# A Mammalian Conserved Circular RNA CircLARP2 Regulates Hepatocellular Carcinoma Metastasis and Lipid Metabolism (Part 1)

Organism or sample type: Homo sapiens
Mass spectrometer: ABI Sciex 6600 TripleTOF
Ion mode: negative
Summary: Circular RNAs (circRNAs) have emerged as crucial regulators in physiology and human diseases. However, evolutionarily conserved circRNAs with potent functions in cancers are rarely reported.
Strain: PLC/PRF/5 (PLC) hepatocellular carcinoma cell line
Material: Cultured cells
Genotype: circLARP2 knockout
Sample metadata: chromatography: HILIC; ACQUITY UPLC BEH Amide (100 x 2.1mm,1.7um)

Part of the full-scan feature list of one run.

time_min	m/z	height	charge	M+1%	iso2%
11.87	774.5476	2.2e5	-	-	-
11.87	746.5166	1.6e5	-	-	-
11.87	875.6166	1.6e5	-	-	-
11.87	858.1640	1.4e5	-	-	-
11.87	910.6193	1.2e5	-	-	-
11.89	794.5345	6.3e5	1	53	20
11.89	1196.7937	4.4e5	1	80	32
11.89	854.6323	4.3e5	-	-	-
11.89	872.6050	3.3e5	1	64	-
11.89	994.6022	2.9e5	1	52	-
11.89	783.5385	2.7e5	-	-	-
11.89	783.6125	1.7e5	-	-	-
11.89	594.5485	1.4e5	-	-	-
11.89	819.5961	1.2e5	-	-	-
11.89	991.6405	1.1e5	-	-	-
11.91	824.5453	3.5e5	1	52	-
11.91	848.5932	2.5e5	-	-	-
11.92	760.5890	2.5e5	1	49	-
11.92	1591.1931	2.0e5	-	-	-
11.92	1138.7510	1.8e5	1	61	-
11.92	958.6189	1.8e5	-	-	-
11.92	649.5545	1.4e5	-	-	-
11.92	709.4611	1.3e5	1	51	-
11.92	1698.2669	1.1e5	-	-	-
11.92	1454.9118	1.0e5	-	-	-
11.94	868.6481	9.6e5	-	-	-
11.94	844.5499	7.7e5	1	48	-
11.94	952.6299	6.7e5	1	53	21
11.94	824.6191	5.7e5	1	50	-
11.94	786.5311	4.7e5	1	50	-
11.94	678.5311	4.5e5	1	47	-
11.94	888.5956	2.3e5	-	-	-
11.94	654.5713	2.3e5	-	-	-
11.94	880.6472	1.8e5	-	-	-
11.94	870.6563	1.3e5	-	-	-
11.94	724.5288	1.3e5	-	-	-
11.94	1170.7773	1.2e5	1	69	-
11.94	912.5394	1.2e5	-	-	-
11.96	627.5347	4.5e5	1	37	-
11.96	1472.1105	1.5e5	1	78	-
11.96	908.6008	1.2e5	-	-	-
11.96	915.6174	1.2e5	-	-	-
11.96	1014.6008	1.0e5	-	-	-
11.98	1310.1032	4.0e5	1	100	-
11.98	1555.2191	2.0e5	-	-	-
11.98	1135.7241	1.9e5	1	89	-
11.98	821.5517	1.8e5	-	-	-
11.99	838.5614	9.7e5	-	-	-
11.99	688.5307	9.5e5	1	46	-
11.99	880.5338	6.4e5	1	46	-
11.99	1558.1845	5.2e5	1	89	54
11.99	1584.2001	3.6e5	1	108	53
11.99	942.5022	2.2e5	-	-	-
11.99	1522.1274	1.6e5	1	137	-
11.99	802.5181	1.5e5	-	-	-
11.99	781.6009	1.1e5	-	-	-
12.01	1492.9309	1.0e6	1	83	33
12.01	831.6303	5.0e5	-	-	-
12.01	1532.1659	4.5e5	1	92	45
12.01	1538.1184	2.4e5	1	84	-
12.01	1530.1867	1.9e5	-	-	-
12.01	964.6964	1.8e5	-	-	-
12.03	1512.1029	1.0e6	1	94	41
12.03	1498.1258	5.0e5	1	103	32
12.03	780.6398	2.9e5	1	54	-
12.03	1526.2044	2.2e5	1	108	-
12.03	1580.0887	1.2e5	1	109	-
12.04	1546.1856	3.0e5	1	147	68
12.04	1556.2197	2.5e5	1	46	-
12.04	900.5317	1.7e5	-	-	-
12.04	1525.1435	1.4e5	-	-	-
12.04	480.3113	1.3e5	-	-	-
12.06	874.5152	1.1e6	1	50	-
12.06	281.2494	4.5e5	-	-	-
12.06	828.5186	3.5e5	1	49	-
12.06	906.6370	2.6e5	1	66	-
12.06	1531.2051	2.1e5	-	-	-
12.06	1486.1272	2.0e5	1	111	-
12.08	1460.1114	6.9e5	1	90	57
12.08	754.6223	4.8e5	1	61	-
12.08	1482.9124	4.3e5	1	77	32
12.08	1478.5191	4.0e5	2	164	-
12.08	1540.1357	2.1e5	-	-	-
12.08	283.2649	2.1e5	-	-	-
12.08	1566.1591	1.9e5	1	57	-
12.08	1492.0309	1.7e5	2	177	-
12.08	807.5513	1.2e5	-	-	-
12.09	636.5602	9.5e5	1	48	-
12.09	764.5588	6.9e5	1	46	-
12.09	662.5753	3.8e5	1	43	-
12.09	1105.7348	3.6e5	2	118	-
12.09	1500.1904	3.5e5	1	104	-
12.09	1449.8492	2.6e5	1	80	56
12.09	1490.5128	2.2e5	1	80	-
12.09	311.0206	2.2e5	-	-	-
12.09	1289.8504	1.7e5	-	-	-
12.11	1467.4171	1.0e6	1	66	-
12.11	782.5341	5.0e5	-	-	-
12.11	626.5306	2.5e5	-	-	-
12.11	653.5502	2.2e5	-	-	-
12.11	669.5127	1.9e5	1	59	-
12.11	729.5456	1.7e5	-	-	-
12.11	401.0789	1.5e5	-	-	-
12.11	590.5530	1.4e5	-	-	-
12.11	311.1697	1.2e5	-	-	-
12.11	931.6325	1.1e5	-	-	-
12.13	910.6582	8.8e5	-	-	-
12.13	1534.9021	8.3e5	1	90	43
12.13	1628.9683	7.1e5	1	81	39
12.13	265.1487	2.2e5	-	-	-
12.13	934.6585	1.8e5	-	-	-
12.13	1505.5668	1.7e5	-	-	-
12.13	1501.4118	1.7e5	-	-	-
12.13	1553.2225	1.7e5	-	-	-
12.13	1423.8335	1.5e5	-	-	-
12.13	774.5469	1.3e5	-	-	-
12.13	232.9321	1.0e5	-	-	-
12.14	806.6522	1.2e6	1	37	10
12.14	231.9321	8.4e5	-	-	-
12.14	956.7069	7.4e5	1	69	26
12.14	1309.8409	5.5e5	1	82	40
12.14	869.6497	5.3e5	1	36	-
12.14	1543.2150	5.2e5	1	88	-
12.14	820.5495	2.7e5	-	-	-
12.14	920.6471	2.3e5	1	35	-
12.14	690.5464	2.3e5	1	30	-
12.14	895.6582	1.9e5	-	-	-
12.14	960.6352	1.9e5	-	-	-
12.14	1611.2018	1.4e5	-	-	-
12.16	1255.7754	8.9e5	1	74	39
12.16	730.5784	5.9e5	1	45	-
12.16	988.7338	3.8e5	1	54	-
12.16	1070.7005	2.1e5	1	44	-
12.16	927.6187	1.9e5	-	-	-
12.16	1365.8756	1.6e5	-	-	-
12.16	1280.8333	1.4e5	-	-	-
12.16	888.5793	1.3e5	-	-	-
12.16	751.5496	1.1e5	-	-	-
12.16	220.1471	1.0e5	-	-	-
12.18	858.5870	3.1e5	-	-	-
12.18	1517.1754	2.3e5	-	-	-
12.18	761.5826	2.2e5	-	-	-
12.18	1642.3253	2.1e5	1	108	49
12.18	815.6676	1.7e5	-	-	-
12.18	862.6376	1.4e5	-	-	-
12.18	1016.7274	1.1e5	-	-	-
12.18	1578.2429	1.1e5	1	49	-
12.20	976.6979	4.5e5	1	68	25
12.20	1331.8211	3.7e5	1	71	23
12.20	979.6414	2.8e5	1	50	-
12.20	973.6224	2.4e5	1	50	-
12.20	681.5274	2.1e5	1	56	-
12.20	930.6915	1.5e5	-	-	-
12.20	931.6954	1.5e5	-	-	-
12.20	1569.2217	1.3e5	1	113	-
12.21	1615.2750	4.1e5	1	111	53
12.21	780.6377	3.6e5	1	49	-
12.21	782.6100	3.5e5	-	-	-
12.21	1008.7238	3.2e5	1	64	-
12.21	1161.7388	2.4e5	1	75	-
12.21	943.6782	1.3e5	-	-	-
12.23	732.5576	8.6e5	1	46	-
12.23	808.5505	4.2e5	1	38	-
12.23	952.5881	3.6e5	1	53	-
12.23	717.5625	3.3e5	1	36	-
12.23	812.6193	2.6e5	1	57	-
12.23	1542.1894	2.0e5	-	-	-
12.23	1604.2281	1.3e5	1	72	-
12.23	1683.2648	1.2e5	1	129	-
12.23	1512.1780	1.2e5	1	90	-
12.23	1614.2421	1.2e5	-	-	-
12.23	919.6657	1.2e5	-	-	-
12.23	874.5732	1.1e5	-	-	-
12.23	1562.2153	1.0e5	1	97	-
12.25	757.6277	6.9e5	1	43	-
12.25	786.6050	6.0e5	1	48	-
12.25	1588.2315	3.7e5	1	133	-
12.25	940.6296	3.2e5	1	51	-
12.25	946.5749	3.1e5	1	54	-
12.25	849.6744	2.7e5	1	52	-
12.25	896.6705	2.2e5	-	-	-
12.25	1619.2407	2.2e5	1	66	-
12.25	1645.2716	1.9e5	1	55	-
12.25	1656.2276	1.5e5	1	101	85
12.25	1568.2031	1.4e5	-	-	-
12.25	1166.7815	9.8e4	-	-	-
12.27	766.5786	8.7e5	1	55	-
12.27	914.6142	4.4e5	1	60	21
12.27	828.5938	3.7e5	1	59	-
12.27	864.5761	2.2e5	1	47	-
12.27	1575.1931	1.3e5	-	-	-
12.27	1014.5622	1.3e5	-	-	-
12.27	856.6084	1.3e5	-	-	-
12.27	816.1735	1.3e5	-	-	-
12.27	901.5983	1.1e5	-	-	-
12.28	866.6304	1.1e6	1	50	-
12.28	1287.7964	8.4e5	1	77	28
12.28	831.5972	3.6e5	-	-	-
12.28	1209.7822	2.3e5	1	74	63
12.28	1355.7780	1.4e5	-	-	-
